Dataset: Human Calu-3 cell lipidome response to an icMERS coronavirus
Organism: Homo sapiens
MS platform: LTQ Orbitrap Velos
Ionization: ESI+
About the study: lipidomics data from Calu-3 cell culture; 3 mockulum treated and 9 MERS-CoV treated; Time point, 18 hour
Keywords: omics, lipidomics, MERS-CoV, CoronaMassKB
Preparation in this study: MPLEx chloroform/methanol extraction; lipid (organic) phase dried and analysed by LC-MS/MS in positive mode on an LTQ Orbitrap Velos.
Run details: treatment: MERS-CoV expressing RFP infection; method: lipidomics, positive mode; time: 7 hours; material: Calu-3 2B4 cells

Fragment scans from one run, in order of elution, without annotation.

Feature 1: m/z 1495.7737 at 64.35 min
| Ion m/z | RA |
| ----- | ----- |
| 1478.2899 | 0.56 |
| 1465.8809 | 0.57 |
| 1453.3745 | 0.55 |
| 1434.5349 | 0.96 |
| 1424.9119 | 0.64 |
| 1291.1160 | 0.43 |
| 1213.7487 | 0.66 |
| 875.6571 | 1.00 |
| 872.3311 | 0.57 |
| 838.6757 | 0.60 |

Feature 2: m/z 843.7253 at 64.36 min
| Ion m/z | RA |
| ----- | ----- |
| 825.7758 | 0.16 |
| 784.7205 | 0.04 |
| 783.7403 | 0.04 |
| 758.4922 | 0.06 |
| 183.9928 | 1.00 |

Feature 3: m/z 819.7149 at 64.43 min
| Ion m/z | RA |
| ----- | ----- |
| 801.8086 | 0.13 |
| 760.6701 | 0.03 |
| 759.9048 | 0.03 |
| 634.7706 | 0.04 |
| 185.9932 | 0.13 |
| 184.9925 | 0.27 |
| 183.9993 | 1.00 |

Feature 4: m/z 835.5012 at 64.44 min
| Ion m/z | RA |
| ----- | ----- |
| 776.5912 | 0.40 |
| 748.4916 | 0.47 |
| 747.4927 | 0.04 |
| 652.5981 | 1.00 |
| 465.4863 | 0.04 |
| 388.2905 | 0.04 |
| 207.9979 | 0.12 |
| 185.0769 | 0.10 |
| 184.0728 | 0.56 |
| 146.9817 | 0.08 |

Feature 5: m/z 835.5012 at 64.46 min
| Ion m/z | RA |
| ----- | ----- |
| 817.6345 | 0.17 |
| 776.5840 | 1.00 |
| 748.5291 | 0.27 |
| 652.6049 | 0.07 |
| 477.4753 | 0.18 |
| 476.3956 | 0.16 |
| 475.4129 | 0.21 |
| 474.3969 | 0.20 |
| 449.4572 | 0.15 |
| 448.3815 | 0.18 |

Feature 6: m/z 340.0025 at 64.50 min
| Ion m/z | RA |
| ----- | ----- |
| 323.3403 | 0.30 |
| 322.2676 | 1.00 |
| 321.2636 | 0.38 |
| 296.3487 | 0.17 |
| 280.2892 | 0.16 |
| 276.1331 | 0.64 |
| 266.3251 | 0.27 |
| 265.3168 | 0.55 |
| 262.9618 | 0.21 |
| 122.9742 | 0.14 |

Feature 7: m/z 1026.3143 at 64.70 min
| Ion m/z | RA |
| ----- | ----- |
| 311.0976 | 0.04 |
| 238.0793 | 0.26 |
| 237.0789 | 1.00 |
| 225.0427 | 0.02 |
| 223.0633 | 0.07 |
| 207.0683 | 0.06 |
| 163.0602 | 0.04 |

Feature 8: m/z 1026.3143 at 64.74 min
| Ion m/z | RA |
| ----- | ----- |
| 977.2995 | 1.00 |
| 976.4183 | 0.13 |
| 755.2350 | 0.07 |
| 681.2927 | 0.02 |
| 311.0897 | 0.02 |
| 237.0367 | 0.13 |

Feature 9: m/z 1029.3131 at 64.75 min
| Ion m/z | RA |
| ----- | ----- |
| 313.0935 | 0.03 |
| 312.0981 | 0.04 |
| 311.0973 | 0.04 |
| 240.0769 | 0.05 |
| 239.0752 | 0.26 |
| 238.0793 | 0.38 |
| 237.0789 | 1.00 |
| 223.0641 | 0.04 |
| 207.0689 | 0.03 |
| 163.0602 | 0.03 |

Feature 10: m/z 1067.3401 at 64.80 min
| Ion m/z | RA |
| ----- | ----- |
| 1050.9456 | 1.00 |
| 1049.9896 | 0.63 |
| 1009.8605 | 0.22 |
| 1008.8426 | 0.66 |
| 1008.0483 | 0.34 |
| 983.6946 | 0.43 |
| 874.5026 | 0.21 |
| 840.9417 | 0.23 |
| 840.0683 | 0.20 |
| 390.0792 | 0.34 |

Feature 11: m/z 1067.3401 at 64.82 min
| Ion m/z | RA |
| ----- | ----- |
| 1050.0741 | 0.87 |
| 1048.9785 | 1.00 |
| 1023.9374 | 0.31 |
| 1011.5340 | 0.40 |
| 1007.8354 | 0.66 |
| 1006.9227 | 0.20 |
| 1006.0657 | 0.32 |
| 1005.0540 | 0.23 |
| 759.6453 | 0.52 |
| 389.1058 | 0.22 |

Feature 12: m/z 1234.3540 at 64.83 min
| Ion m/z | RA |
| ----- | ----- |
| 1218.0170 | 1.00 |
| 1217.0355 | 0.81 |
| 1200.2356 | 0.47 |
| 1193.3536 | 0.47 |
| 1186.4218 | 0.97 |
| 1176.1012 | 0.33 |
| 1175.1670 | 0.46 |
| 1150.3510 | 0.64 |
| 430.1199 | 0.33 |
| 429.0798 | 0.69 |

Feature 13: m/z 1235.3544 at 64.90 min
| Ion m/z | RA |
| ----- | ----- |
| 1219.3928 | 0.84 |
| 1194.1533 | 0.23 |
| 1188.0902 | 1.00 |
| 1179.0005 | 0.36 |
| 1177.4897 | 0.26 |
| 950.1373 | 0.20 |
| 505.1586 | 0.19 |
| 431.2206 | 0.18 |
| 429.2257 | 0.29 |
| 355.1772 | 0.32 |

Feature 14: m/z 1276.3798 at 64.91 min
| Ion m/z | RA |
| ----- | ----- |
| 1259.9487 | 1.00 |
| 1258.9285 | 0.66 |
| 1242.0061 | 0.65 |
| 1233.8982 | 0.48 |
| 1220.1281 | 0.72 |
| 1219.3868 | 0.61 |
| 1211.8185 | 0.36 |
| 1013.4456 | 0.43 |
| 992.7422 | 0.40 |
| 830.3403 | 0.38 |

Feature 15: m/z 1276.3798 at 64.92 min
| Ion m/z | RA |
| ----- | ----- |
| 1268.2795 | 0.41 |
| 1259.2808 | 0.59 |
| 1258.2209 | 1.00 |
| 1239.9430 | 0.45 |
| 1215.9447 | 0.54 |
| 1191.8242 | 0.43 |
| 991.9075 | 0.32 |
| 930.5231 | 0.36 |
| 840.8104 | 0.34 |
| 838.5833 | 0.48 |

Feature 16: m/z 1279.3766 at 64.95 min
| Ion m/z | RA |
| ----- | ----- |
| 1262.0929 | 0.98 |
| 1261.1495 | 1.00 |
| 1219.0763 | 0.24 |
| 1149.9937 | 0.22 |
| 1136.8453 | 0.21 |
| 1102.8160 | 0.19 |
| 963.7807 | 0.21 |
| 958.1144 | 0.31 |
| 900.7443 | 0.21 |
| 852.6340 | 0.23 |

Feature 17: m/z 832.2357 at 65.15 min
| Ion m/z | RA |
| ----- | ----- |
| 415.0360 | 0.23 |
| 359.0278 | 0.15 |
| 355.0691 | 1.00 |
| 341.0172 | 0.27 |
| 299.0610 | 0.25 |
| 285.0092 | 0.15 |
| 281.0506 | 0.49 |
| 225.0424 | 0.13 |
| 221.0840 | 0.47 |
| 149.0446 | 0.25 |

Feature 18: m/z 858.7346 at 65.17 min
| Ion m/z | RA |
| ----- | ----- |
| 771.4818 | 0.02 |
| 678.6736 | 0.17 |
| 660.6655 | 0.02 |
| 312.3266 | 0.04 |
| 294.3160 | 0.02 |
| 207.9969 | 0.02 |
| 185.0770 | 0.04 |
| 184.0728 | 1.00 |
| 164.0082 | 0.02 |
| 120.9659 | 0.02 |

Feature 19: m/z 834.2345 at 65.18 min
| Ion m/z | RA |
| ----- | ----- |
| 357.0671 | 0.65 |
| 356.0698 | 0.50 |
| 355.0692 | 1.00 |
| 341.0170 | 0.26 |
| 299.0610 | 0.31 |
| 283.0479 | 0.22 |
| 282.0512 | 0.22 |
| 281.0506 | 0.58 |
| 221.0840 | 0.67 |
| 149.0446 | 0.42 |

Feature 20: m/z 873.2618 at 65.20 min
| Ion m/z | RA |
| ----- | ----- |
| 855.7900 | 1.00 |
| 854.8879 | 0.71 |
| 829.6578 | 0.25 |
| 814.7931 | 0.51 |
| 813.7352 | 0.96 |
| 812.7473 | 0.46 |
| 771.6658 | 0.18 |
| 687.8208 | 0.41 |
| 599.6685 | 0.64 |
| 184.0270 | 0.57 |

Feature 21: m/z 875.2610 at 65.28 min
| Ion m/z | RA |
| ----- | ----- |
| 857.8922 | 0.08 |
| 856.9636 | 0.08 |
| 831.6571 | 0.15 |
| 816.7792 | 0.68 |
| 815.6683 | 1.00 |
| 734.7914 | 0.12 |
| 733.7369 | 0.16 |
| 690.8600 | 0.28 |
| 689.7297 | 0.19 |
| 601.5734 | 0.22 |

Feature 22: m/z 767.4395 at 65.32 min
| Ion m/z | RA |
| ----- | ----- |
| 750.5715 | 0.17 |
| 749.8551 | 0.22 |
| 708.8659 | 0.21 |
| 707.5922 | 0.15 |
| 669.6262 | 0.14 |
| 647.7474 | 0.14 |
| 642.7128 | 0.11 |
| 393.4161 | 1.00 |
| 375.4349 | 0.41 |
| 340.0112 | 0.22 |

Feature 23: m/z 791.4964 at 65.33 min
| Ion m/z | RA |
| ----- | ----- |
| 774.3197 | 0.19 |
| 667.6738 | 0.05 |
| 650.7344 | 0.07 |
| 649.7214 | 0.10 |
| 606.6361 | 0.51 |
| 605.6306 | 0.08 |
| 435.4818 | 1.00 |
| 417.5092 | 0.50 |
| 321.9985 | 0.21 |
| 184.0242 | 0.08 |

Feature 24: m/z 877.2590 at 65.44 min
| Ion m/z | RA |
| ----- | ----- |
| 818.6089 | 0.10 |
| 817.6048 | 0.22 |
| 735.6215 | 0.04 |
| 694.6212 | 0.06 |
| 693.6117 | 0.11 |
| 672.6404 | 0.04 |
| 671.6313 | 0.10 |
| 184.0729 | 1.00 |
| 164.0081 | 0.04 |
| 146.9815 | 0.18 |

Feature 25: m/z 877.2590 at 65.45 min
| Ion m/z | RA |
| ----- | ----- |
| 859.7606 | 0.04 |
| 858.8095 | 0.04 |
| 834.7087 | 0.05 |
| 833.6183 | 0.09 |
| 818.6740 | 0.60 |
| 817.6374 | 1.00 |
| 736.7377 | 0.05 |
| 735.6824 | 0.08 |
| 693.8197 | 0.05 |
| 184.0255 | 0.06 |

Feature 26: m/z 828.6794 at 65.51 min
| Ion m/z | RA |
| ----- | ----- |
| 811.7098 | 0.04 |
| 810.8745 | 0.07 |
| 769.6461 | 0.03 |
| 687.7030 | 0.25 |
| 629.7378 | 0.04 |
| 184.0029 | 1.00 |

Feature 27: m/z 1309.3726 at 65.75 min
| Ion m/z | RA |
| ----- | ----- |
| 1293.0011 | 0.29 |
| 1292.1523 | 0.37 |
| 1261.4027 | 1.00 |
| 1260.7677 | 0.33 |
| 1196.4991 | 0.14 |
| 431.1886 | 0.29 |
| 429.1604 | 0.27 |
| 356.1442 | 0.29 |
| 355.1565 | 0.31 |
| 281.1614 | 0.18 |

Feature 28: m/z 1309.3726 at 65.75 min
| Ion m/z | RA |
| ----- | ----- |
| 1291.2535 | 0.22 |
| 1274.4280 | 0.38 |
| 1266.0555 | 0.22 |
| 1260.4581 | 1.00 |
| 1259.7601 | 0.45 |
| 504.2990 | 0.21 |
| 503.2386 | 0.24 |
| 429.2042 | 0.40 |
| 355.1678 | 0.34 |
| 341.1208 | 0.27 |

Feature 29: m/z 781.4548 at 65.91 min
| Ion m/z | RA |
| ----- | ----- |
| 764.1954 | 0.22 |
| 762.8187 | 0.03 |
| 737.5615 | 0.02 |
| 657.7497 | 0.05 |
| 656.7511 | 0.09 |
| 407.3981 | 1.00 |
| 389.3793 | 0.44 |
| 339.9512 | 0.19 |

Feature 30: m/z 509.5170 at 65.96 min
| Ion m/z | RA |
| ----- | ----- |
| 491.1642 | 0.07 |
| 455.4726 | 1.00 |
| 453.7009 | 0.96 |
| 451.1098 | 0.11 |
| 280.3290 | 0.06 |
| 266.3278 | 0.06 |
| 163.1349 | 0.06 |
| 149.1633 | 0.07 |
| 125.1514 | 0.06 |
| 111.1478 | 0.06 |

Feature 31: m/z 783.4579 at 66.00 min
| Ion m/z | RA |
| ----- | ----- |
| 766.4494 | 0.42 |
| 765.6614 | 0.18 |
| 723.5457 | 0.18 |
| 409.4247 | 0.83 |
| 408.4363 | 0.49 |
| 407.4288 | 1.00 |
| 390.4585 | 0.26 |
| 389.4200 | 0.46 |
| 342.0540 | 0.15 |
| 339.9636 | 0.20 |

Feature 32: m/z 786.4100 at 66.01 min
| Ion m/z | RA |
| ----- | ----- |
| 786.4129 | 0.55 |
| 451.4475 | 0.02 |
| 448.3548 | 0.03 |
| 423.3874 | 0.02 |
| 395.3507 | 0.22 |
| 392.2891 | 0.04 |
| 367.3203 | 0.04 |
| 339.2896 | 0.12 |
| 313.2712 | 0.03 |
| 184.0729 | 1.00 |

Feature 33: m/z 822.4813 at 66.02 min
| Ion m/z | RA |
| ----- | ----- |
| 804.7882 | 0.21 |
| 779.6757 | 0.60 |
| 763.6711 | 1.00 |
| 762.8488 | 0.07 |
| 724.5897 | 0.09 |
| 698.7535 | 0.09 |
| 681.7479 | 0.14 |
| 549.5355 | 0.10 |
| 521.5605 | 0.08 |
| 184.0194 | 0.91 |

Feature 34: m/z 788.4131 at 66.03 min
| Ion m/z | RA |
| ----- | ----- |
| 770.8328 | 0.06 |
| 769.9332 | 0.10 |
| 647.6630 | 0.18 |
| 183.9590 | 1.00 |

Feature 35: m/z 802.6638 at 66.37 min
| Ion m/z | RA |
| ----- | ----- |
| 784.8162 | 0.11 |
| 783.8211 | 0.06 |
| 766.9364 | 0.04 |
| 759.6175 | 0.03 |
| 742.7695 | 0.03 |
| 661.6339 | 0.30 |
| 603.6582 | 0.02 |
| 183.9876 | 1.00 |

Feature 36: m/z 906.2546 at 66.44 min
| Ion m/z | RA |
| ----- | ----- |
| 429.0880 | 0.30 |
| 359.0280 | 0.45 |
| 355.0693 | 1.00 |
| 341.0173 | 0.85 |
| 299.0612 | 0.28 |
| 281.0508 | 0.51 |
| 225.0426 | 0.30 |
| 221.0842 | 0.73 |
| 184.0731 | 0.29 |
| 149.0447 | 0.36 |

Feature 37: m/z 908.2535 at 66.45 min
| Ion m/z | RA |
| ----- | ----- |
| 359.0274 | 0.50 |
| 357.0670 | 0.54 |
| 356.0700 | 0.48 |
| 355.0691 | 0.97 |
| 343.0152 | 0.46 |
| 341.0172 | 0.91 |
| 281.0507 | 0.66 |
| 225.0425 | 0.42 |
| 221.0840 | 1.00 |
| 149.0446 | 0.58 |

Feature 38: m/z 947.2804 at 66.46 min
| Ion m/z | RA |
| ----- | ----- |
| 929.8195 | 1.00 |
| 928.8292 | 0.59 |
| 911.9791 | 0.22 |
| 888.8040 | 0.35 |
| 887.6239 | 0.36 |
| 865.8104 | 0.43 |
| 864.6533 | 0.15 |
| 862.3972 | 0.14 |
| 850.8979 | 0.16 |
| 758.7242 | 0.14 |

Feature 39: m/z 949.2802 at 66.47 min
| Ion m/z | RA |
| ----- | ----- |
| 933.7991 | 0.29 |
| 932.8276 | 0.53 |
| 931.8525 | 1.00 |
| 931.0106 | 0.67 |
| 890.9362 | 0.70 |
| 889.8132 | 0.73 |
| 867.5944 | 0.66 |
| 864.7217 | 0.40 |
| 863.9817 | 0.35 |
| 863.1913 | 0.34 |

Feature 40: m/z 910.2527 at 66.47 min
| Ion m/z | RA |
| ----- | ----- |
| 361.0254 | 0.43 |
| 343.0148 | 0.80 |
| 342.0177 | 0.50 |
| 341.0166 | 0.56 |
| 283.0475 | 0.55 |
| 281.0504 | 0.65 |
| 225.0426 | 0.55 |
| 221.0840 | 0.97 |
| 149.0446 | 1.00 |
| 147.0653 | 0.46 |

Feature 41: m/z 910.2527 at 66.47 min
| Ion m/z | RA |
| ----- | ----- |
| 433.1214 | 0.37 |
| 432.1332 | 0.50 |
| 431.1296 | 1.00 |
| 430.1476 | 0.48 |
| 429.1177 | 0.45 |
| 358.0938 | 0.19 |
| 357.0894 | 0.52 |
| 356.1115 | 0.27 |
| 355.1065 | 0.34 |
| 343.0474 | 0.24 |

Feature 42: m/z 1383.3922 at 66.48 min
| Ion m/z | RA |
| ----- | ----- |
| 1349.4731 | 0.78 |
| 1335.7792 | 0.20 |
| 1335.1764 | 1.00 |
| 1333.9893 | 0.26 |
| 431.1179 | 0.19 |
| 430.1544 | 0.28 |
| 429.1832 | 0.63 |
| 371.2053 | 0.25 |
| 355.1438 | 0.51 |
| 281.0938 | 0.24 |

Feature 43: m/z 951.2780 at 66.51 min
| Ion m/z | RA |
| ----- | ----- |
| 934.9138 | 0.10 |
| 933.7522 | 0.31 |
| 932.9421 | 0.22 |
| 894.0261 | 0.12 |
| 892.9523 | 0.21 |
| 891.4171 | 0.23 |
| 868.1049 | 0.07 |
| 866.8059 | 0.79 |
| 865.7988 | 1.00 |
| 768.8458 | 0.11 |

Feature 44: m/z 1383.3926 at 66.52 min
| Ion m/z | RA |
| ----- | ----- |
| 1365.4238 | 0.46 |
| 1348.5071 | 0.45 |
| 1334.2280 | 1.00 |
| 1333.1920 | 0.18 |
| 1317.6669 | 0.20 |
| 876.7675 | 0.21 |
| 503.1968 | 0.22 |
| 430.2481 | 0.35 |
| 429.2122 | 0.66 |
| 355.1804 | 0.38 |

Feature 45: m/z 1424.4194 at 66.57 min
| Ion m/z | RA |
| ----- | ----- |
| 877.6089 | 0.50 |
| 851.5693 | 0.70 |
| 850.5909 | 0.44 |
| 849.5524 | 1.00 |
| 823.5580 | 0.50 |
| 603.6559 | 0.20 |
| 577.6254 | 0.21 |
| 576.5966 | 0.15 |
| 575.5903 | 0.33 |
| 549.5720 | 0.16 |

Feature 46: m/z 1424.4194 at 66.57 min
| Ion m/z | RA |
| ----- | ----- |
| 849.4552 | 0.04 |
| 603.5305 | 0.07 |
| 601.5172 | 0.12 |
| 575.5018 | 0.73 |
| 549.4872 | 0.11 |
| 547.4692 | 0.07 |
| 274.9684 | 1.00 |
| 265.2513 | 0.06 |
| 256.9580 | 0.11 |
| 95.0851 | 0.05 |

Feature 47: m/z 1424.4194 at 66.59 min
| Ion m/z | RA |
| ----- | ----- |
| 877.5784 | 0.09 |
| 876.5745 | 0.05 |
| 875.5488 | 0.15 |
| 850.5182 | 0.30 |
| 849.4785 | 1.00 |
| 823.5179 | 0.12 |
| 821.4327 | 0.08 |
| 601.5537 | 0.07 |
| 576.5295 | 0.10 |
| 575.5195 | 0.34 |

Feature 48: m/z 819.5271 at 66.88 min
| Ion m/z | RA |
| ----- | ----- |
| 802.5389 | 0.12 |
| 801.7781 | 0.16 |
| 800.7774 | 0.05 |
| 695.7084 | 0.26 |
| 673.6765 | 0.22 |
| 634.7427 | 0.08 |
| 463.4607 | 1.00 |
| 445.4787 | 0.58 |
| 321.9932 | 0.21 |
| 183.9641 | 0.11 |

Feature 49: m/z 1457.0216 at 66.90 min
| Ion m/z | RA |
| ----- | ----- |
| 1439.3558 | 0.50 |
| 881.6831 | 0.50 |
| 879.7909 | 0.67 |
| 877.6176 | 0.43 |
| 854.6571 | 0.50 |
| 853.6478 | 1.00 |
| 852.7108 | 0.44 |
| 849.7052 | 0.54 |
| 601.6517 | 0.36 |
| 577.3677 | 0.63 |

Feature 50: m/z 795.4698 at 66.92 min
| Ion m/z | RA |
| ----- | ----- |
| 778.5545 | 0.17 |
| 777.7872 | 0.36 |
| 776.8961 | 0.14 |
| 736.6594 | 0.31 |
| 735.5643 | 0.52 |
| 670.7097 | 0.31 |
| 648.7303 | 0.26 |
| 421.4456 | 1.00 |
| 403.4395 | 0.42 |
| 339.9754 | 0.18 |

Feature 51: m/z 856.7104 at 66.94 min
| Ion m/z | RA |
| ----- | ----- |
| 838.8337 | 0.06 |
| 837.8508 | 0.03 |
| 797.6655 | 0.03 |
| 796.7706 | 0.04 |
| 715.7141 | 0.06 |
| 601.5844 | 0.05 |
| 592.5189 | 0.03 |
| 575.4957 | 0.05 |
| 281.1324 | 0.03 |
| 183.9710 | 1.00 |

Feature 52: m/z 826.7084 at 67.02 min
| Ion m/z | RA |
| ----- | ----- |
| 767.5891 | 0.46 |
| 643.5958 | 0.08 |
| 627.5311 | 0.06 |
| 621.6162 | 0.26 |
| 605.5477 | 0.07 |
| 551.5007 | 0.08 |
| 222.0132 | 0.17 |
| 184.0729 | 1.00 |
| 146.9815 | 0.23 |
| 120.9655 | 0.03 |

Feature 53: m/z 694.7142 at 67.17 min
| Ion m/z | RA |
| ----- | ----- |
| 677.6266 | 0.43 |
| 676.6069 | 1.00 |
| 659.7807 | 0.10 |
| 658.7461 | 0.07 |
| 636.7534 | 0.47 |
| 635.5315 | 0.14 |
| 634.4792 | 0.19 |
| 631.7087 | 0.10 |
| 311.3006 | 0.08 |
| 309.3493 | 0.14 |

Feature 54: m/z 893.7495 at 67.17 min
| Ion m/z | RA |
| ----- | ----- |
| 639.1420 | 0.04 |
| 637.4576 | 0.04 |
| 524.5759 | 0.07 |
| 497.3087 | 0.04 |
| 311.2892 | 0.04 |
| 283.2620 | 0.04 |
| 185.0764 | 0.09 |
| 184.0729 | 1.00 |
| 146.9813 | 0.16 |
| 97.1003 | 0.04 |

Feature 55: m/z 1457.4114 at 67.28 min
| Ion m/z | RA |
| ----- | ----- |
| 1441.3077 | 0.22 |
| 1424.3230 | 0.54 |
| 1336.0903 | 1.00 |
| 1322.1539 | 0.30 |
| 1261.5464 | 0.18 |
| 885.7024 | 0.27 |
| 871.6204 | 0.33 |
| 867.5223 | 0.27 |
| 857.6425 | 0.17 |
| 853.6570 | 0.26 |

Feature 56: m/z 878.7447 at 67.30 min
| Ion m/z | RA |
| ----- | ----- |
| 861.7784 | 0.05 |
| 861.0849 | 0.02 |
| 820.7239 | 0.02 |
| 819.7283 | 1.00 |
| 695.8297 | 0.03 |
| 604.6265 | 0.05 |
| 603.6346 | 0.49 |
| 579.5625 | 0.28 |
| 577.5471 | 0.03 |
| 184.0037 | 0.02 |

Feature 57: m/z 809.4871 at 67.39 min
| Ion m/z | RA |
| ----- | ----- |
| 792.5300 | 0.07 |
| 791.7261 | 0.03 |
| 751.5947 | 0.03 |
| 436.4327 | 0.24 |
| 435.5084 | 1.00 |
| 434.8191 | 0.08 |
| 418.4714 | 0.13 |
| 416.9068 | 0.03 |
| 340.0175 | 0.22 |

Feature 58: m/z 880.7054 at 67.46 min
| Ion m/z | RA |
| ----- | ----- |
| 863.8806 | 0.05 |
| 862.8562 | 0.08 |
| 837.7542 | 0.18 |
| 821.7365 | 1.00 |
| 820.6655 | 0.45 |
| 739.8344 | 0.11 |
| 697.7982 | 0.05 |
| 605.6791 | 0.05 |
| 604.6978 | 0.04 |
| 184.0060 | 0.72 |

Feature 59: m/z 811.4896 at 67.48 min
| Ion m/z | RA |
| ----- | ----- |
| 794.5410 | 0.31 |
| 793.7062 | 0.19 |
| 751.6234 | 0.16 |
| 437.4837 | 0.85 |
| 436.5120 | 0.83 |
| 435.4749 | 1.00 |
| 419.5068 | 0.39 |
| 418.5137 | 0.38 |
| 417.4941 | 0.50 |
| 340.0381 | 0.19 |

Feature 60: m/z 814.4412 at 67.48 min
| Ion m/z | RA |
| ----- | ----- |
| 814.4443 | 1.00 |
| 476.3854 | 0.06 |
| 451.4122 | 0.04 |
| 423.3813 | 0.17 |
| 395.3511 | 0.06 |
| 391.7553 | 0.02 |
| 339.2890 | 0.31 |
| 207.9979 | 0.02 |
| 184.0729 | 0.55 |
| 97.1002 | 0.03 |

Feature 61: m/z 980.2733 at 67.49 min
| Ion m/z | RA |
| ----- | ----- |
| 415.0360 | 0.43 |
| 359.0279 | 0.50 |
| 355.0691 | 0.86 |
| 341.0170 | 0.97 |
| 299.0609 | 0.50 |
| 281.0505 | 1.00 |
| 225.0424 | 0.37 |
| 221.0840 | 0.90 |
| 149.0446 | 0.59 |
| 147.0653 | 0.30 |

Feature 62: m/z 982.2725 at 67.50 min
| Ion m/z | RA |
| ----- | ----- |
| 359.0274 | 0.45 |
| 355.0688 | 0.67 |
| 343.0149 | 0.35 |
| 341.0167 | 0.78 |
| 299.0605 | 0.48 |
| 281.0503 | 0.89 |
| 225.0424 | 0.49 |
| 221.0838 | 1.00 |
| 149.0446 | 0.75 |
| 147.0652 | 0.35 |

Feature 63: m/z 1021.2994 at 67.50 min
| Ion m/z | RA |
| ----- | ----- |
| 1005.8176 | 0.19 |
| 1005.0008 | 1.00 |
| 1004.0865 | 0.66 |
| 962.9434 | 0.20 |
| 937.6699 | 0.20 |
| 935.6901 | 0.15 |
| 902.8677 | 0.19 |
| 852.8594 | 0.14 |
| 835.9161 | 0.18 |
| 741.8510 | 0.14 |

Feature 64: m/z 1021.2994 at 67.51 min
| Ion m/z | RA |
| ----- | ----- |
| 1004.1837 | 0.87 |
| 1003.0995 | 1.00 |
| 962.7275 | 0.36 |
| 961.8045 | 0.32 |
| 960.8254 | 0.48 |
| 945.9294 | 0.38 |
| 937.0536 | 0.47 |
| 936.4352 | 0.43 |
| 934.0703 | 0.31 |
| 878.9700 | 0.71 |

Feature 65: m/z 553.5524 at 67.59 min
| Ion m/z | RA |
| ----- | ----- |
| 537.6035 | 0.03 |
| 536.6044 | 1.00 |
| 535.6765 | 0.15 |
| 482.5540 | 0.14 |
| 297.3482 | 0.06 |

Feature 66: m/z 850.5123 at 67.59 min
| Ion m/z | RA |
| ----- | ----- |
| 791.5895 | 0.37 |
| 764.8583 | 0.13 |
| 674.9464 | 0.39 |
| 673.9455 | 0.13 |
| 645.6154 | 0.15 |
| 400.9958 | 0.67 |
| 399.9958 | 0.28 |
| 398.9946 | 0.23 |
| 184.0728 | 1.00 |
| 146.9816 | 0.39 |

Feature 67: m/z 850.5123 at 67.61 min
| Ion m/z | RA |
| ----- | ----- |
| 833.7764 | 0.07 |
| 832.8716 | 0.10 |
| 807.6624 | 0.09 |
| 792.3996 | 0.05 |
| 791.6165 | 1.00 |
| 790.5308 | 0.06 |
| 709.5667 | 0.04 |
| 577.6176 | 0.11 |
| 576.5787 | 0.04 |
| 551.5796 | 0.07 |

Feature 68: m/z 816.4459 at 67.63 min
| Ion m/z | RA |
| ----- | ----- |
| 799.5930 | 0.23 |
| 798.6935 | 0.34 |
| 797.7282 | 0.20 |
| 757.6250 | 0.12 |
| 756.5838 | 0.11 |
| 755.7698 | 0.08 |
| 675.6768 | 1.00 |
| 631.6525 | 0.13 |
| 477.4084 | 0.08 |
| 183.9528 | 0.96 |

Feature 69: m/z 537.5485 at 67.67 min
| Ion m/z | RA |
| ----- | ----- |
| 520.5857 | 0.62 |
| 519.5620 | 0.18 |
| 504.0999 | 0.06 |
| 483.5621 | 1.00 |
| 463.5255 | 0.21 |
| 462.5334 | 0.15 |
| 299.3618 | 0.06 |
| 296.3334 | 0.09 |
| 282.2569 | 0.18 |
| 281.2466 | 0.20 |

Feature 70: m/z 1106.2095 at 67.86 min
| Ion m/z | RA |
| ----- | ----- |
| 555.6149 | 0.06 |
| 554.6129 | 0.51 |
| 553.6104 | 1.00 |
| 552.6077 | 0.55 |
| 535.6005 | 0.02 |
| 297.3342 | 0.05 |
| 296.3310 | 0.06 |

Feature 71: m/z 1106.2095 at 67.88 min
| Ion m/z | RA |
| ----- | ----- |
| 554.5160 | 0.28 |
| 553.6691 | 1.00 |
| 552.8848 | 0.78 |

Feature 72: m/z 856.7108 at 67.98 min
| Ion m/z | RA |
| ----- | ----- |
| 839.6686 | 0.02 |
| 838.8714 | 0.07 |
| 838.0046 | 0.04 |
| 797.7023 | 0.03 |
| 796.6583 | 0.03 |
| 769.6092 | 0.03 |
| 592.6828 | 0.04 |
| 537.5358 | 0.04 |
| 184.0131 | 1.00 |

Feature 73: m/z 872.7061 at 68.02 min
| Ion m/z | RA |
| ----- | ----- |
| 855.8015 | 0.14 |
| 854.9839 | 0.29 |
| 854.1470 | 0.14 |
| 814.9320 | 0.08 |
| 813.7435 | 0.13 |
| 812.7612 | 0.08 |
| 687.7393 | 0.21 |
| 449.5162 | 0.06 |
| 395.3969 | 0.09 |
| 184.0199 | 1.00 |

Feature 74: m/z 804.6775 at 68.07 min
| Ion m/z | RA |
| ----- | ----- |
| 787.8400 | 0.13 |
| 786.8530 | 0.16 |
| 785.9926 | 0.04 |
| 769.0719 | 0.05 |
| 746.7484 | 0.06 |
| 745.7374 | 0.05 |
| 663.6745 | 0.08 |
| 605.6577 | 0.41 |
| 522.6953 | 0.05 |
| 183.9775 | 1.00 |

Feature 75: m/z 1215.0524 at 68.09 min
| Ion m/z | RA |
| ----- | ----- |
| 1215.0348 | 1.00 |
| 1197.9371 | 0.06 |
| 1197.1227 | 0.17 |
| 1185.1335 | 0.06 |
| 1156.9767 | 0.08 |
| 1155.4053 | 0.11 |
| 1154.7158 | 0.06 |
| 1141.4431 | 0.10 |
| 606.4318 | 0.05 |
| 552.7191 | 0.09 |

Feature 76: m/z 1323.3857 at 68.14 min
| Ion m/z | RA |
| ----- | ----- |
| 658.1345 | 0.03 |
| 311.0984 | 0.04 |
| 281.0476 | 0.05 |
| 250.1949 | 0.03 |
| 239.0759 | 0.10 |
| 238.0791 | 0.16 |
| 237.0790 | 1.00 |
| 223.0635 | 0.07 |
| 207.0690 | 0.05 |
| 163.0596 | 0.03 |

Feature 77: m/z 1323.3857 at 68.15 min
| Ion m/z | RA |
| ----- | ----- |
| 1143.3484 | 0.04 |
| 1013.6926 | 0.05 |
| 665.6151 | 0.04 |
| 356.3600 | 0.04 |
| 304.6901 | 0.04 |
| 295.6936 | 0.04 |
| 238.0796 | 0.18 |
| 237.0788 | 1.00 |
| 223.0606 | 0.08 |
| 207.0682 | 0.05 |

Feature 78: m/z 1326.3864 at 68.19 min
| Ion m/z | RA |
| ----- | ----- |
| 1308.2593 | 0.05 |
| 1277.3107 | 1.00 |
| 1276.3297 | 0.25 |
| 1266.1461 | 0.03 |
| 1263.2753 | 0.02 |
| 1055.4052 | 0.08 |
| 1054.3829 | 0.04 |
| 1053.3654 | 0.04 |
| 979.4773 | 0.02 |
| 774.7898 | 0.02 |

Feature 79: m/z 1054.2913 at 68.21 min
| Ion m/z | RA |
| ----- | ----- |
| 359.0275 | 0.33 |
| 356.0696 | 0.49 |
| 355.0690 | 1.00 |
| 341.0172 | 0.64 |
| 299.0607 | 0.49 |
| 282.0509 | 0.31 |
| 281.0504 | 0.89 |
| 225.0425 | 0.44 |
| 221.0840 | 0.94 |
| 149.0445 | 0.60 |

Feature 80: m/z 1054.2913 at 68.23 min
| Ion m/z | RA |
| ----- | ----- |
| 415.0363 | 0.31 |
| 359.0284 | 0.33 |
| 355.0687 | 1.00 |
| 341.0165 | 0.69 |
| 299.0602 | 0.44 |
| 285.0080 | 0.31 |
| 281.0504 | 0.77 |
| 225.0425 | 0.36 |
| 221.0842 | 0.97 |
| 149.0446 | 0.49 |

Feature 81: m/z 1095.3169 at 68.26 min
| Ion m/z | RA |
| ----- | ----- |
| 1080.2412 | 0.17 |
| 1079.1071 | 0.74 |
| 1078.1449 | 1.00 |
| 1052.4807 | 0.14 |
| 1038.0586 | 0.21 |
| 1037.0376 | 0.13 |
| 1036.1577 | 0.35 |
| 1035.2699 | 0.26 |
| 1034.2551 | 0.16 |
| 647.7992 | 0.12 |

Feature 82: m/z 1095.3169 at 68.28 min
| Ion m/z | RA |
| ----- | ----- |
| 1079.5812 | 0.12 |
| 1078.1064 | 0.69 |
| 1077.1150 | 1.00 |
| 1060.1368 | 0.13 |
| 1059.0941 | 0.12 |
| 1051.1932 | 0.11 |
| 1036.0132 | 0.17 |
| 1034.1741 | 0.28 |
| 1033.1770 | 0.15 |
| 1010.5483 | 0.19 |

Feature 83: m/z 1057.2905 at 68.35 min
| Ion m/z | RA |
| ----- | ----- |
| 357.0670 | 0.43 |
| 356.0698 | 0.56 |
| 355.0692 | 0.72 |
| 341.0170 | 0.53 |
| 299.0611 | 0.40 |
| 282.0511 | 0.39 |
| 281.0505 | 0.79 |
| 225.0423 | 0.47 |
| 221.0840 | 1.00 |
| 149.0446 | 0.65 |

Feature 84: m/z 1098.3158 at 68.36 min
| Ion m/z | RA |
| ----- | ----- |
| 1089.1788 | 0.43 |
| 1081.1475 | 0.80 |
| 1080.0599 | 0.56 |
| 1039.1476 | 0.88 |
| 1038.1631 | 1.00 |
| 1037.5193 | 0.77 |
| 1035.2887 | 0.81 |
| 846.6226 | 0.48 |
| 546.7407 | 0.38 |
| 426.1190 | 0.39 |

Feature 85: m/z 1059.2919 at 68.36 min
| Ion m/z | RA |
| ----- | ----- |
| 357.0673 | 0.76 |
| 356.0698 | 0.57 |
| 355.0693 | 0.56 |
| 343.0151 | 0.49 |
| 283.0482 | 0.60 |
| 282.0515 | 0.50 |
| 281.0508 | 0.71 |
| 223.0808 | 0.50 |
| 221.0841 | 1.00 |
| 149.0447 | 0.81 |

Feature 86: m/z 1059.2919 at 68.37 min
| Ion m/z | RA |
| ----- | ----- |
| 506.1746 | 0.36 |
| 505.1884 | 0.39 |
| 432.1636 | 0.40 |
| 431.1340 | 0.44 |
| 358.0953 | 0.55 |
| 357.0938 | 1.00 |
| 356.1155 | 0.73 |
| 355.0943 | 0.66 |
| 283.0406 | 0.39 |
| 281.0337 | 0.42 |

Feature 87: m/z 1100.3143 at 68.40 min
| Ion m/z | RA |
| ----- | ----- |
| 1083.8239 | 0.17 |
| 1082.9623 | 0.58 |
| 1082.0347 | 1.00 |
| 1065.5898 | 0.25 |
| 1064.3314 | 0.22 |
| 1041.9871 | 0.25 |
| 1040.9283 | 0.23 |
| 1040.1163 | 0.62 |
| 1028.0941 | 0.17 |
| 552.9597 | 0.15 |

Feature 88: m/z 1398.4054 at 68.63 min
| Ion m/z | RA |
| ----- | ----- |
| 1224.4236 | 0.04 |
| 311.0941 | 0.04 |
| 239.0761 | 0.18 |
| 238.0794 | 0.28 |
| 237.0788 | 1.00 |
| 225.0433 | 0.05 |
| 223.0632 | 0.10 |
| 207.0678 | 0.08 |
| 207.0311 | 0.04 |
| 163.0600 | 0.04 |

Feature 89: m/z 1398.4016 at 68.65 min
| Ion m/z | RA |
| ----- | ----- |
| 311.0962 | 0.05 |
| 281.0507 | 0.04 |
| 239.0758 | 0.09 |
| 238.0793 | 0.18 |
| 237.0788 | 1.00 |
| 225.0426 | 0.05 |
| 224.0673 | 0.03 |
| 223.0628 | 0.11 |
| 207.0682 | 0.09 |
| 149.0443 | 0.03 |

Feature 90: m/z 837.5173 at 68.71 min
| Ion m/z | RA |
| ----- | ----- |
| 820.5328 | 0.11 |
| 819.6580 | 0.05 |
| 778.7001 | 0.03 |
| 463.5256 | 1.00 |
| 462.2776 | 0.02 |
| 445.5339 | 0.61 |
| 340.0290 | 0.15 |

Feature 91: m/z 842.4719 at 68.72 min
| Ion m/z | RA |
| ----- | ----- |
| 825.8220 | 1.00 |
| 825.0665 | 0.22 |
| 823.9620 | 0.09 |
| 625.6363 | 0.29 |
| 597.5731 | 0.30 |
| 569.5281 | 0.24 |
| 521.5334 | 0.56 |
| 495.5063 | 0.52 |
| 392.3439 | 0.21 |
| 313.2602 | 0.13 |

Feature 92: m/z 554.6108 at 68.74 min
| Ion m/z | RA |
| ----- | ----- |
| 554.6136 | 0.92 |
| 536.6035 | 0.12 |
| 535.6008 | 0.45 |
| 301.3292 | 0.11 |
| 300.3257 | 0.09 |
| 298.3377 | 0.12 |
| 297.3342 | 1.00 |
| 296.3314 | 0.77 |
| 283.3188 | 0.04 |
| 282.3155 | 0.03 |

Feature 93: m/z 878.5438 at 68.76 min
| Ion m/z | RA |
| ----- | ----- |
| 819.6216 | 0.64 |
| 695.6286 | 0.27 |
| 673.6469 | 0.30 |
| 283.2617 | 0.04 |
| 184.0728 | 1.00 |
| 146.9815 | 0.48 |
| 124.9996 | 0.03 |
| 111.1164 | 0.04 |
| 97.1007 | 0.06 |
| 95.0850 | 0.03 |

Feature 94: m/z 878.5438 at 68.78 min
| Ion m/z | RA |
| ----- | ----- |
| 860.8876 | 0.04 |
| 820.4088 | 0.03 |
| 819.6396 | 1.00 |
| 695.7083 | 0.03 |
| 673.7444 | 0.02 |

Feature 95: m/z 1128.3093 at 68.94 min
| Ion m/z | RA |
| ----- | ----- |
| 359.0276 | 0.48 |
| 356.0695 | 0.43 |
| 355.0689 | 0.89 |
| 342.0173 | 0.34 |
| 341.0172 | 0.80 |
| 299.0608 | 0.47 |
| 281.0504 | 0.84 |
| 225.0424 | 0.54 |
| 221.0840 | 1.00 |
| 149.0446 | 0.65 |

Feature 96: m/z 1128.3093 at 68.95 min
| Ion m/z | RA |
| ----- | ----- |
| 415.0359 | 0.27 |
| 359.0279 | 0.50 |
| 355.0692 | 1.00 |
| 341.0172 | 0.88 |
| 299.0610 | 0.45 |
| 285.0091 | 0.29 |
| 281.0507 | 0.91 |
| 225.0425 | 0.51 |
| 221.0841 | 1.00 |
| 149.0446 | 0.55 |

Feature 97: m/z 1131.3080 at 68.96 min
| Ion m/z | RA |
| ----- | ----- |
| 356.0700 | 0.46 |
| 355.0692 | 0.63 |
| 342.0176 | 0.36 |
| 341.0171 | 0.64 |
| 282.0509 | 0.40 |
| 281.0504 | 0.71 |
| 225.0424 | 0.55 |
| 221.0841 | 1.00 |
| 149.0446 | 0.65 |
| 147.0654 | 0.35 |

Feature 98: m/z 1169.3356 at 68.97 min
| Ion m/z | RA |
| ----- | ----- |
| 1153.8470 | 0.29 |
| 1153.1851 | 0.65 |
| 1152.1179 | 1.00 |
| 1110.9430 | 0.27 |
| 1110.0469 | 0.35 |
| 1094.2568 | 0.24 |
| 946.8073 | 0.22 |
| 878.9005 | 0.21 |
| 671.8541 | 0.21 |
| 534.4954 | 0.21 |

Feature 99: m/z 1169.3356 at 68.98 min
| Ion m/z | RA |
| ----- | ----- |
| 1152.0991 | 0.75 |
| 1151.0874 | 1.00 |
| 1134.0560 | 0.20 |
| 1133.2406 | 0.33 |
| 1128.4465 | 0.24 |
| 1126.8416 | 0.20 |
| 1123.5106 | 0.19 |
| 1110.2051 | 0.25 |
| 1109.1740 | 0.55 |
| 1107.2465 | 0.26 |

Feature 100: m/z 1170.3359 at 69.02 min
| Ion m/z | RA |
| ----- | ----- |
| 1165.4673 | 0.41 |
| 1155.2065 | 0.81 |
| 1154.2327 | 1.00 |
| 1132.2911 | 0.51 |
| 1112.4252 | 0.33 |
| 1107.7324 | 0.66 |
| 995.9632 | 0.37 |
| 919.1836 | 0.45 |
| 914.1613 | 0.32 |
| 853.0247 | 0.40 |
